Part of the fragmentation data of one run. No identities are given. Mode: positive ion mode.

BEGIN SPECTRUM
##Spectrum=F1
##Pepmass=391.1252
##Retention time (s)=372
244.100[6]
245.105[6]
256.099[6]
257.108[17]
258.113[5]
259.123[28]
272.093[6]
275.117[5]
285.105[11]
287.120[21]
303.114[33]
313.094[8]
315.114[5]
317.128[5]
331.109[12]
333.119[6]
345.124[17]
346.125[6]
347.137[10]
359.102[8]
363.134[6]
391.128[100]
END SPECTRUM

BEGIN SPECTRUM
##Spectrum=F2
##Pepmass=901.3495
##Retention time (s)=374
169.120[21]
179.068[20]
199.086[13]
240.126[33]
289.059[14]
307.087[13]
321.093[17]
359.109[16]
360.114[16]
361.112[19]
363.133[19]
373.124[20]
377.113[37]
378.118[27]
391.130[87]
392.131[24]
409.140[100]
410.145[41]
571.186[18]
739.300[37]
740.299[19]
901.357[13]
END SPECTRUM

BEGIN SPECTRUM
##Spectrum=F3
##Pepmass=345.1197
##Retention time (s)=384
105.072[13]
137.060[12]
138.123[14]
144.082[24]
155.068[13]
197.992[14]
219.111[14]
245.106[33]
249.137[14]
259.123[49]
270.098[14]
272.294[13]
285.099[42]
287.117[15]
289.100[14]
301.098[13]
304.093[18]
313.107[18]
322.135[13]
329.096[20]
330.094[39]
345.121[100]
END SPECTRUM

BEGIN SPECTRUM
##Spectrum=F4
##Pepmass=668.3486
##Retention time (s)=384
124.023[5]
166.085[8]
170.090[5]
170.990[6]
181.103[5]
196.097[12]
197.094[5]
204.099[5]
210.107[13]
225.067[5]
236.079[6]
236.728[5]
239.104[5]
240.122[100]
241.128[15]
265.155[10]
266.106[26]
270.134[5]
309.139[6]
399.183[6]
477.208[5]
561.193[5]
END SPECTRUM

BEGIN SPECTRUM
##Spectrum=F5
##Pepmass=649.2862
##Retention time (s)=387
96.059[14]
126.097[13]
164.076[15]
179.077[13]
187.128[13]
190.092[21]
196.096[18]
222.073[17]
235.148[15]
236.092[33]
237.091[13]
240.123[17]
244.129[27]
247.152[23]
250.103[18]
252.084[21]
254.101[21]
265.159[20]
266.102[100]
267.098[17]
309.146[21]
649.290[16]
END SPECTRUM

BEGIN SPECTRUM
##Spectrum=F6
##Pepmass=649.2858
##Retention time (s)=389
143.066[14]
185.994[14]
194.085[12]
202.085[14]
208.096[14]
210.108[13]
236.089[19]
236.134[13]
244.128[15]
247.141[31]
248.150[15]
251.154[14]
252.084[17]
254.104[22]
258.131[13]
265.156[29]
266.102[100]
267.108[13]
309.151[19]
361.130[13]
379.164[13]
647.331[13]
END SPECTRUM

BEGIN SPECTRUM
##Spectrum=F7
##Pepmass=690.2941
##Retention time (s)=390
164.065[15]
166.085[16]
170.093[18]
178.086[37]
208.098[28]
211.099[23]
223.145[21]
237.124[13]
240.123[31]
241.124[14]
249.124[20]
252.124[26]
276.091[20]
293.111[31]
294.094[30]
296.116[33]
308.110[100]
309.112[22]
336.155[44]
351.156[47]
352.161[15]
363.165[16]
END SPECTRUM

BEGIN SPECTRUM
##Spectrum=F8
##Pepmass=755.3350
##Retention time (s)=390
164.070[10]
170.096[15]
179.065[9]
196.098[36]
197.108[13]
210.112[15]
221.127[10]
222.117[13]
240.125[11]
282.104[10]
294.099[8]
296.119[14]
314.140[9]
322.144[10]
326.124[100]
327.127[19]
352.152[18]
384.176[8]
523.245[21]
546.224[12]
593.302[7]
755.339[20]
END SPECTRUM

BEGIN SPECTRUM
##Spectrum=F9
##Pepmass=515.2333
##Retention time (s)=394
144.080[19]
170.098[6]
186.089[6]
249.100[6]
255.113[7]
275.155[5]
279.113[7]
280.113[5]
281.129[34]
282.130[6]
291.111[8]
293.164[5]
321.162[7]
335.177[5]
353.184[100]
354.188[17]
355.193[5]
411.155[6]
443.180[15]
465.227[4]
483.207[5]
515.240[8]
END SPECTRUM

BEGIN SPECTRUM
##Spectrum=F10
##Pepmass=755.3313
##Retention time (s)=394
152.071[11]
164.070[13]
178.085[14]
179.068[15]
180.102[14]
196.097[29]
198.101[11]
201.768[12]
221.132[11]
250.087[26]
282.110[17]
314.138[15]
320.123[15]
326.120[100]
327.131[14]
353.152[13]
381.176[15]
384.184[21]
523.243[25]
524.253[13]
546.238[14]
755.336[21]
END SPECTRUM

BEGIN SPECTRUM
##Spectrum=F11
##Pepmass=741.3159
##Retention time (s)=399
110.097[12]
178.082[17]
179.071[24]
180.072[10]
180.101[37]
184.131[10]
208.097[64]
209.097[32]
211.094[13]
212.130[17]
222.112[15]
223.113[9]
240.123[100]
241.126[23]
308.122[10]
312.102[10]
312.143[27]
340.156[17]
351.159[18]
366.163[9]
402.172[9]
514.208[11]
END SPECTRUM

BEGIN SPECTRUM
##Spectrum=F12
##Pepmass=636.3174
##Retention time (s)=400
161.064[11]
161.200[11]
164.071[25]
165.082[15]
169.932[13]
183.096[12]
191.127[15]
201.110[11]
208.098[100]
209.101[47]
210.119[15]
231.139[11]
236.091[10]
240.123[14]
258.073[17]
265.162[29]
353.172[11]
373.158[12]
397.063[11]
401.190[11]
467.721[11]
533.282[11]
END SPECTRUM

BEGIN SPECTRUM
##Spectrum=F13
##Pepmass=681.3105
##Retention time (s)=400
164.070[9]
179.073[8]
190.084[16]
205.061[6]
208.100[15]
209.103[6]
222.077[13]
234.129[6]
252.087[100]
253.096[7]
254.102[25]
266.099[6]
268.127[6]
280.119[8]
282.131[7]
294.101[6]
310.144[6]
323.145[6]
383.175[6]
406.180[6]
429.250[6]
474.161[7]
END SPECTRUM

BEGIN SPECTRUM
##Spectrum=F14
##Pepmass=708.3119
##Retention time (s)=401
164.070[31]
178.084[33]
222.113[26]
223.140[24]
235.109[27]
236.116[19]
249.120[21]
254.139[41]
279.095[71]
280.082[33]
280.121[100]
281.091[21]
281.119[34]
293.112[45]
294.102[38]
296.105[21]
308.110[83]
309.119[19]
336.155[45]
337.151[19]
351.156[59]
352.153[42]
END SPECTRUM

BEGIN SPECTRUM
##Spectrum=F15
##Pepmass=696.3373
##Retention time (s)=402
176.069[7]
178.083[9]
180.098[8]
197.088[8]
222.076[7]
226.108[8]
235.106[8]
251.150[7]
266.099[8]
267.097[8]
268.118[100]
269.121[19]
279.103[7]
281.111[7]
293.108[17]
294.095[46]
298.129[12]
312.108[11]
323.161[7]
336.157[7]
337.141[30]
424.219[8]
END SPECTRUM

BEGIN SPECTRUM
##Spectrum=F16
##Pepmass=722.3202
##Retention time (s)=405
112.039[12]
152.071[16]
164.073[41]
166.087[16]
195.101[12]
196.095[15]
221.126[22]
222.109[12]
223.142[18]
249.129[13]
275.145[12]
294.096[100]
295.101[19]
296.115[48]
298.130[12]
306.109[14]
308.114[51]
311.130[15]
326.120[25]
351.160[24]
369.171[13]
395.191[14]
END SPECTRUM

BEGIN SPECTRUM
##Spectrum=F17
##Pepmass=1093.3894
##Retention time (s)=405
155.076[10]
179.070[21]
180.103[20]
181.107[11]
182.106[9]
190.094[11]
192.066[9]
208.097[58]
209.101[15]
222.115[16]
231.027[9]
240.123[100]
254.143[19]
272.145[19]
321.077[13]
369.106[10]
370.135[9]
528.175[9]
627.277[10]
692.238[16]
693.245[12]
935.431[11]
END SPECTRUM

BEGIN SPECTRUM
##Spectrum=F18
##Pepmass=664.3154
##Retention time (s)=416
144.080[20]
178.086[10]
183.082[10]
199.167[10]
205.099[12]
222.075[10]
223.090[14]
224.088[14]
235.116[12]
236.089[100]
237.093[10]
250.106[21]
252.083[15]
261.153[13]
266.101[14]
268.117[14]
270.089[16]
272.147[11]
280.117[16]
307.165[10]
309.141[14]
361.191[10]
END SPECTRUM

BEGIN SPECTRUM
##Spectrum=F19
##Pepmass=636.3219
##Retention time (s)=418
118.065[8]
132.048[7]
139.041[6]
155.997[7]
164.069[23]
166.086[12]
208.096[100]
209.097[16]
210.110[10]
211.093[7]
222.114[47]
223.113[7]
247.122[8]
266.162[11]
291.907[7]
302.125[7]
341.043[8]
379.079[7]
381.190[7]
417.181[6]
421.158[7]
480.130[8]
END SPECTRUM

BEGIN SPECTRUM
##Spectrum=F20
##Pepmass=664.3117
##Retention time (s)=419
137.959[6]
156.076[6]
164.074[23]
210.113[7]
222.074[13]
236.092[100]
237.099[16]
240.127[6]
242.136[6]
250.107[15]
252.086[7]
266.104[31]
267.109[13]
268.117[9]
272.149[12]
280.109[8]
281.132[7]
293.146[8]
309.158[11]
323.162[7]
345.031[6]
423.190[6]
END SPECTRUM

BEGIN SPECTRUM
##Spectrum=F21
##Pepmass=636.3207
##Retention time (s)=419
144.085[15]
164.070[52]
165.061[12]
170.096[22]
172.811[14]
185.105[18]
208.098[100]
209.098[27]
210.111[24]
222.114[12]
243.115[13]
250.103[19]
254.114[13]
265.154[28]
293.166[13]
315.053[15]
324.230[13]
366.079[14]
368.865[14]
454.137[13]
477.899[13]
543.187[12]
END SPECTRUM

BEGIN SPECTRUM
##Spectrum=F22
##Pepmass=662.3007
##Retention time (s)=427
173.830[11]
198.129[11]
204.100[14]
208.100[13]
211.092[13]
222.077[26]
222.118[14]
235.148[15]
236.091[100]
237.099[23]
238.101[11]
240.124[18]
247.143[11]
250.108[22]
254.138[14]
263.140[11]
266.103[69]
268.119[51]
269.120[18]
272.146[21]
280.118[19]
291.137[22]
END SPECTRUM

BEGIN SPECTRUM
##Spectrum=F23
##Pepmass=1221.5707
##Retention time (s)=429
139.038[8]
154.078[8]
179.067[8]
200.084[8]
208.111[9]
211.095[54]
212.098[11]
222.109[12]
240.115[12]
243.123[30]
262.104[8]
272.050[9]
272.146[26]
579.255[10]
603.240[8]
611.296[100]
612.297[24]
613.295[11]
614.300[8]
643.314[21]
644.385[11]
655.405[9]
END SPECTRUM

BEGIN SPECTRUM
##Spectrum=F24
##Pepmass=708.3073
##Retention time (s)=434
164.073[11]
178.084[21]
192.103[15]
221.130[9]
224.092[14]
238.111[9]
243.125[8]
249.157[22]
280.122[20]
282.133[28]
293.151[20]
294.097[100]
295.099[15]
295.130[8]
296.152[10]
307.172[9]
308.115[17]
312.107[33]
313.108[9]
326.120[9]
337.140[63]
338.145[22]
END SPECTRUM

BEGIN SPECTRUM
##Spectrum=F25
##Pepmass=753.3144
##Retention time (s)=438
165.053[16]
226.072[9]
289.058[15]
289.096[19]
307.073[14]
315.117[9]
321.087[12]
322.089[11]
331.105[21]
359.100[38]
360.108[9]
363.132[14]
364.126[10]
377.112[56]
378.116[25]
391.128[81]
392.130[25]
409.137[100]
410.142[36]
571.195[10]
735.304[9]
753.319[22]
END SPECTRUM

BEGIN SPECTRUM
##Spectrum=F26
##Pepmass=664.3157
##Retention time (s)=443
109.049[14]
170.102[12]
178.084[15]
179.073[12]
192.101[11]
194.121[17]
204.100[19]
208.061[10]
218.074[15]
222.075[21]
222.116[16]
236.091[100]
237.096[23]
238.105[26]
249.159[14]
250.107[27]
254.140[12]
266.104[27]
293.144[15]
294.142[15]
377.666[10]
415.220[11]
END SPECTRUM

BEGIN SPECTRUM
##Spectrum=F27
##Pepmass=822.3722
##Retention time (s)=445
144.078[5]
164.069[15]
166.081[6]
178.086[5]
196.770[5]
243.066[5]
249.104[5]
253.936[6]
264.124[100]
265.068[5]
265.126[22]
266.128[7]
279.135[6]
290.145[5]
311.236[6]
363.197[5]
493.251[5]
542.357[5]
601.243[5]
631.351[6]
645.917[6]
696.267[5]
END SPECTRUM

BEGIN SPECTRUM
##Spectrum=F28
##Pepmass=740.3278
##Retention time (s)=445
139.041[11]
152.071[23]
164.078[11]
178.085[21]
221.122[15]
223.141[19]
262.011[13]
276.147[11]
296.112[18]
297.120[10]
307.173[17]
308.069[10]
308.112[100]
309.117[15]
310.131[11]
326.124[17]
351.155[81]
352.152[16]
352.659[10]
353.157[16]
381.167[10]
391.127[13]
END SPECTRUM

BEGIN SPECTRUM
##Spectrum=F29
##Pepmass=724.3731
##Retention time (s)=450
138.097[3]
165.077[3]
166.087[4]
178.087[3]
179.070[3]
196.096[16]
208.095[4]
240.116[4]
249.167[4]
266.140[3]
282.097[3]
294.100[9]
295.102[3]
296.150[100]
297.152[21]
308.112[4]
312.111[4]
324.176[3]
337.135[3]
351.151[3]
352.163[5]
724.369[5]
END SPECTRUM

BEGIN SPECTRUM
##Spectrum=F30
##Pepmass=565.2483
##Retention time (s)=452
133.061[17]
138.054[13]
152.040[11]
164.091[12]
179.993[12]
180.068[11]
180.098[14]
181.089[12]
190.236[11]
195.101[11]
196.099[19]
200.972[13]
208.062[19]
208.098[100]
209.103[41]
211.095[12]
240.124[64]
241.124[12]
281.120[11]
352.181[15]
479.659[11]
481.221[12]
END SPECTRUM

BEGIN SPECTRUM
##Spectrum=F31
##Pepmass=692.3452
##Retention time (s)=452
152.068[10]
164.071[57]
166.086[17]
180.100[10]
184.188[7]
227.081[7]
264.122[100]
265.055[8]
265.127[24]
266.102[20]
266.141[21]
267.111[13]
278.140[18]
294.100[16]
294.138[8]
296.110[17]
298.094[10]
308.108[17]
309.113[8]
352.153[9]
353.155[11]
381.181[8]
END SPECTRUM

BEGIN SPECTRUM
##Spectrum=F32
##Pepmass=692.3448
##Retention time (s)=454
164.071[17]
166.087[12]
179.085[11]
252.086[9]
264.125[100]
265.127[28]
266.105[23]
267.105[10]
278.138[10]
282.096[9]
294.142[8]
296.115[18]
308.171[9]
310.173[9]
321.184[13]
323.156[10]
337.133[9]
351.159[22]
351.998[8]
352.160[13]
353.148[9]
648.368[8]
END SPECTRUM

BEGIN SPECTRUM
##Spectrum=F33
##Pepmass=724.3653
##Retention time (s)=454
152.071[10]
164.071[11]
166.087[12]
178.090[22]
182.085[10]
196.094[18]
223.267[9]
253.261[9]
272.757[9]
294.096[19]
296.149[100]
297.151[30]
308.113[33]
309.114[18]
319.122[12]
330.134[12]
337.149[10]
342.136[11]
351.154[41]
352.165[11]
381.186[13]
385.175[11]
END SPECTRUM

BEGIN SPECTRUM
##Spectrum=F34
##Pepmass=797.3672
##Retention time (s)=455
121.851[7]
126.910[5]
141.867[7]
144.079[9]
146.060[43]
155.086[5]
182.081[22]
188.071[100]
189.073[8]
190.083[8]
240.087[6]
240.126[10]
262.707[5]
311.130[6]
312.121[9]
369.142[40]
370.147[11]
440.269[5]
513.120[6]
528.188[6]
665.718[6]
797.376[7]
END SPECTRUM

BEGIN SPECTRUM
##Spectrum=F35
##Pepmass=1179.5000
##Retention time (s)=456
158.961[6]
207.069[8]
230.076[21]
262.102[11]
266.167[6]
321.195[6]
352.155[6]
385.790[6]
448.724[6]
519.633[6]
549.602[7]
551.214[6]
551.704[6]
569.224[29]
570.225[14]
601.250[100]
602.117[6]
602.258[32]
603.258[8]
728.628[6]
946.756[6]
982.652[6]
END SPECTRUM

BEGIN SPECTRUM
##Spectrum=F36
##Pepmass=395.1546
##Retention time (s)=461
106.043[8]
127.096[7]
144.081[100]
145.086[9]
148.073[10]
153.058[8]
182.077[11]
202.087[8]
218.154[7]
224.102[8]
226.070[8]
255.095[7]
277.095[10]
284.091[7]
321.083[11]
331.111[11]
331.147[7]
349.165[12]
356.123[9]
372.154[17]
388.135[8]
395.160[8]
END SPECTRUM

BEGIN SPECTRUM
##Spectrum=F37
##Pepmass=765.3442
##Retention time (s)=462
118.069[8]
133.976[8]
137.867[9]
139.038[9]
144.079[21]
146.061[54]
147.065[14]
164.073[14]
169.846[7]
175.037[8]
186.225[7]
187.880[8]
188.069[100]
221.131[8]
222.127[9]
295.108[8]
296.121[9]
316.673[9]
350.875[11]
351.133[51]
352.148[10]
540.860[10]
END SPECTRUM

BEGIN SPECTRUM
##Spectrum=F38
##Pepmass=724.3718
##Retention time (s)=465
121.064[2]
131.902[2]
147.045[3]
164.068[5]
166.050[3]
166.087[4]
178.089[3]
182.085[3]
196.097[11]
197.098[2]
221.119[2]
264.120[4]
266.141[4]
295.273[2]
296.150[100]
297.154[19]
298.158[6]
308.117[3]
310.128[3]
337.143[2]
546.197[2]
724.379[4]
END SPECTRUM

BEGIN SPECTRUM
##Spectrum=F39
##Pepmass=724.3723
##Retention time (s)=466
123.036[2]
135.126[2]
164.073[3]
166.088[5]
168.093[2]
178.090[2]
191.110[2]
196.097[14]
197.099[3]
209.863[2]
266.142[4]
285.902[2]
296.050[2]
296.150[100]
297.152[19]
308.121[3]
310.168[3]
324.185[3]
328.109[2]
337.143[3]
351.156[3]
724.376[3]
END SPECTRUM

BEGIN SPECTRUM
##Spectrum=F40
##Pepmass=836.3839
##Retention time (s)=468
122.098[6]
164.071[15]
166.092[6]
167.069[6]
180.109[5]
240.119[12]
241.136[7]
254.146[6]
278.138[100]
279.140[23]
280.152[5]
293.160[6]
329.130[5]
351.856[5]
363.218[5]
400.186[5]
421.138[5]
456.477[7]
462.763[7]
502.714[7]
609.327[6]
792.398[8]
END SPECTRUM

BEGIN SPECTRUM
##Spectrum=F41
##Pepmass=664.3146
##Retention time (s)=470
144.078[25]
162.088[15]
178.088[18]
236.094[24]
238.104[22]
249.156[24]
250.107[92]
250.158[12]
251.109[36]
251.768[13]
268.118[64]
269.121[15]
278.146[16]
280.111[19]
281.124[13]
293.147[100]
294.148[29]
307.130[21]
309.150[12]
323.159[18]
352.151[15]
381.159[16]
END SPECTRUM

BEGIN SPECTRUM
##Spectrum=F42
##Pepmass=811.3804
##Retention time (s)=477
118.065[10]
144.081[10]
146.062[15]
184.096[6]
188.071[100]
189.074[18]
189.997[6]
190.085[8]
196.097[33]
197.104[7]
227.081[5]
254.096[8]
299.281[7]
307.144[6]
374.185[6]
383.163[69]
384.168[11]
388.668[6]
392.227[11]
484.190[6]
518.871[7]
530.304[6]
END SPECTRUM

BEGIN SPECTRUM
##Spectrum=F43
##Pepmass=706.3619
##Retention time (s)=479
164.071[60]
170.097[18]
249.160[15]
250.105[12]
255.133[18]
278.138[100]
279.139[36]
280.151[19]
282.095[21]
282.141[22]
292.152[12]
294.094[19]
309.124[12]
310.171[19]
312.117[17]
321.191[12]
336.154[18]
337.137[34]
337.202[13]
395.181[12]
453.179[12]
529.635[13]
END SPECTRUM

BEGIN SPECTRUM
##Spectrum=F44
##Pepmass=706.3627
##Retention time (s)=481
120.087[6]
144.080[4]
164.071[29]
178.091[7]
204.087[5]
205.126[5]
211.087[5]
268.158[5]
278.138[100]
279.141[22]
280.141[6]
294.101[6]
304.156[7]
310.159[5]
312.116[11]
313.122[5]
336.190[5]
337.146[8]
338.134[5]
352.181[5]
596.702[5]
662.383[6]
END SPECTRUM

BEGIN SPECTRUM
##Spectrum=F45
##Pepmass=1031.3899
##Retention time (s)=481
101.071[9]
114.051[8]
131.014[14]
138.052[9]
141.005[10]
152.103[11]
179.074[10]
208.098[44]
209.092[13]
211.098[26]
240.122[100]
310.133[10]
313.060[10]
377.128[9]
406.200[9]
431.212[9]
601.249[11]
602.263[10]
652.188[11]
823.934[9]
843.415[10]
1031.376[9]
END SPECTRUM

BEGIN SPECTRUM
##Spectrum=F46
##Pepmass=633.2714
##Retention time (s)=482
187.041[26]
208.097[17]
230.076[61]
231.082[19]
262.106[35]
292.097[11]
294.131[29]
334.142[17]
362.134[18]
387.169[12]
391.146[14]
467.170[21]
499.187[22]
531.211[14]
537.186[11]
551.223[20]
569.226[60]
570.223[19]
571.249[11]
601.251[100]
602.248[14]
603.251[18]
END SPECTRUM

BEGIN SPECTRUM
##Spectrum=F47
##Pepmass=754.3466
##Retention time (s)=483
133.056[8]
146.055[11]
169.087[9]
178.086[27]
221.128[11]
223.143[24]
275.141[15]
277.136[10]
287.779[8]
294.247[8]
296.108[21]
297.117[8]
307.163[39]
308.112[100]
309.115[19]
310.129[8]
319.121[8]
321.157[9]
340.150[17]
351.155[96]
352.155[33]
401.285[9]
END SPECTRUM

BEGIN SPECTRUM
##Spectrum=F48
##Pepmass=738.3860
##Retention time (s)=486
164.069[15]
166.086[5]
168.085[5]
196.097[19]
197.093[7]
229.028[5]
240.120[4]
248.162[4]
278.143[5]
280.158[6]
294.099[17]
295.105[6]
310.164[100]
311.165[41]
312.123[22]
313.125[9]
337.142[8]
341.094[5]
455.147[5]
546.894[5]
565.145[4]
738.389[4]
END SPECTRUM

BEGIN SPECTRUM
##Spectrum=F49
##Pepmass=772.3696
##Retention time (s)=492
103.053[7]
131.051[12]
149.063[12]
177.839[8]
196.094[20]
227.086[7]
250.122[7]
277.875[8]
280.013[7]
295.957[8]
322.926[7]
331.146[7]
335.107[7]
344.150[100]
345.151[30]
346.155[11]
346.193[7]
359.124[7]
391.122[13]
401.138[7]
439.121[9]
525.688[7]
END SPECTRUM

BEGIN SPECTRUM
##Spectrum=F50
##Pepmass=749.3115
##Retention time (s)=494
121.066[9]
144.078[10]
146.062[13]
160.078[15]
188.075[12]
253.850[9]
265.129[15]
279.113[20]
281.128[87]
282.126[20]
298.126[12]
321.169[13]
333.126[17]
334.127[12]
349.153[10]
365.145[25]
373.173[13]
383.159[12]
451.187[51]
469.196[100]
470.200[35]
749.320[29]
END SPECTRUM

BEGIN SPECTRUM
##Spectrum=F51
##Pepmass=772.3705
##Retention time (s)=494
103.052[10]
163.073[12]
167.796[10]
208.098[9]
221.127[10]
223.120[9]
223.156[9]
252.087[9]
261.106[10]
272.283[9]
328.122[11]
344.150[100]
345.148[35]
346.146[9]
361.187[10]
383.911[9]
400.898[12]
415.219[10]
446.706[11]
517.230[11]
579.649[11]
704.218[9]
END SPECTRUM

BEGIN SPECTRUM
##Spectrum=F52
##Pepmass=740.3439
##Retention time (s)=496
144.079[7]
148.044[7]
156.086[8]
164.926[7]
166.050[7]
196.095[22]
227.087[7]
237.135[7]
244.896[7]
254.145[7]
266.125[7]
297.019[7]
309.169[7]
310.165[100]
311.168[54]
312.119[14]
325.135[7]
352.173[8]
369.177[8]
413.267[7]
448.888[9]
560.381[7]
END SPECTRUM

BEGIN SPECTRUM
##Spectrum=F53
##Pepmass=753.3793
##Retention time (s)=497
117.055[7]
138.052[5]
144.081[100]
145.083[17]
163.981[5]
164.073[6]
170.096[10]
182.081[14]
238.901[6]
280.156[5]
282.921[6]
286.805[6]
293.067[6]
308.157[6]
325.154[80]
326.159[16]
327.163[8]
329.162[7]
350.007[6]
353.194[8]
548.190[6]
564.285[5]
END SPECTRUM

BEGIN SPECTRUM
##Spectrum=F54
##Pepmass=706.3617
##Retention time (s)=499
135.105[4]
144.082[19]
164.071[36]
166.088[4]
178.086[6]
179.071[5]
184.118[4]
196.098[4]
208.081[4]
222.108[7]
236.167[5]
278.139[100]
279.141[15]
280.153[7]
292.154[5]
293.155[4]
307.148[9]
309.167[4]
310.161[8]
335.200[10]
630.342[5]
664.388[4]
END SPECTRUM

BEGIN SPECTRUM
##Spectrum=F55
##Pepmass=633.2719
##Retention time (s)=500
121.068[12]
138.048[15]
163.050[13]
220.088[17]
230.080[77]
238.105[15]
254.142[17]
262.106[29]
279.164[16]
340.148[16]
352.146[12]
362.129[20]
372.804[12]
381.179[12]
403.148[14]
477.245[18]
499.184[19]
500.177[16]
569.219[35]
570.229[14]
601.248[100]
602.256[19]
END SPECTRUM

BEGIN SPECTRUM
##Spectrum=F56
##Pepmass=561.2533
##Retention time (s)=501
138.057[13]
139.064[15]
144.082[15]
153.057[13]
159.046[17]
170.096[11]
178.085[40]
179.068[20]
181.017[10]
181.089[9]
208.096[100]
209.096[15]
211.097[23]
212.093[10]
221.127[17]
235.132[9]
240.125[33]
241.131[14]
261.113[9]
290.118[15]
322.147[20]
350.159[10]
END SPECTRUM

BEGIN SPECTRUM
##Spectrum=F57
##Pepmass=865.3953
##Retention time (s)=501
96.107[8]
115.099[7]
144.081[100]
144.113[11]
145.083[16]
164.077[7]
187.223[6]
265.165[7]
307.141[57]
308.148[6]
309.152[16]
323.066[6]
364.200[7]
451.189[6]
456.209[7]
509.317[7]
526.424[7]
606.201[7]
659.810[10]
707.163[8]
735.007[6]
865.391[7]
END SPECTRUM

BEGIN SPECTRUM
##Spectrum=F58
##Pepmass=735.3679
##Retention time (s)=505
143.081[4]
144.082[18]
145.086[7]
158.069[4]
164.074[7]
170.097[5]
196.096[7]
243.115[4]
246.091[4]
266.018[4]
307.142[8]
308.147[7]
310.164[100]
311.123[5]
311.172[19]
346.174[5]
370.652[5]
415.232[4]
471.209[4]
492.171[4]
539.741[4]
558.169[4]
END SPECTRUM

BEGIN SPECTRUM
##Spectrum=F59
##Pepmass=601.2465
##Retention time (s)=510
144.082[18]
170.096[18]
185.110[17]
187.036[22]
230.079[100]
231.081[17]
234.107[15]
238.083[16]
262.105[42]
263.107[23]
302.122[15]
334.142[14]
352.155[18]
362.139[14]
381.182[20]
417.179[13]
467.166[18]
499.182[54]
569.226[96]
570.230[27]
571.238[19]
601.253[84]
END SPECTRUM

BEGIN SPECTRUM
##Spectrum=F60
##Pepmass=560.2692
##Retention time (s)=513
166.087[100]
167.090[21]
168.103[9]
168.837[10]
188.066[9]
191.072[13]
208.099[13]
211.102[11]
229.089[9]
240.122[14]
250.124[12]
290.116[12]
324.653[8]
338.135[10]
342.246[8]
349.151[9]
352.155[12]
358.154[8]
363.170[27]
365.189[9]
367.160[10]
381.177[10]
END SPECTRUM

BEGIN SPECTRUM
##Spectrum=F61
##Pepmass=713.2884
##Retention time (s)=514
167.010[7]
169.075[9]
185.106[9]
192.933[7]
209.107[23]
240.119[8]
249.137[9]
263.127[8]
266.136[8]
289.132[11]
317.122[10]
319.873[7]
349.155[100]
350.155[24]
351.165[8]
379.160[7]
417.182[16]
585.249[28]
585.302[8]
586.258[11]
587.266[77]
588.270[41]
END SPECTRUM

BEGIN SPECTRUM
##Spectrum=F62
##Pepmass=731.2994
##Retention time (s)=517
144.030[7]
144.081[30]
170.101[6]
261.101[14]
279.113[13]
280.120[7]
281.130[31]
282.131[11]
297.118[7]
307.143[17]
334.167[5]
366.162[6]
433.161[7]
433.866[6]
449.037[6]
451.186[100]
451.246[5]
452.189[27]
453.192[11]
608.733[5]
729.324[7]
731.305[28]
END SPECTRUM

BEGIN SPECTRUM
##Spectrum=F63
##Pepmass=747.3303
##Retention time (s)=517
118.066[10]
144.082[16]
145.086[9]
146.060[30]
166.084[28]
178.086[35]
188.071[100]
189.074[12]
221.129[55]
222.131[7]
224.093[7]
293.128[14]
332.183[9]
352.159[9]
353.152[16]
363.176[7]
364.199[8]
365.152[14]
366.157[8]
381.179[16]
408.192[23]
409.192[10]
END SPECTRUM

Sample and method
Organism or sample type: Psychotria acuminata
Instrument: impact
Preparation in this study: Plant extracts analysed at 10x, 20x or 100x dilution by LC-MS/MS on a Bruker impact QTOF.
Material: plant extract
Dose: 100x dilution
Title: Psychotria Plant Extracts
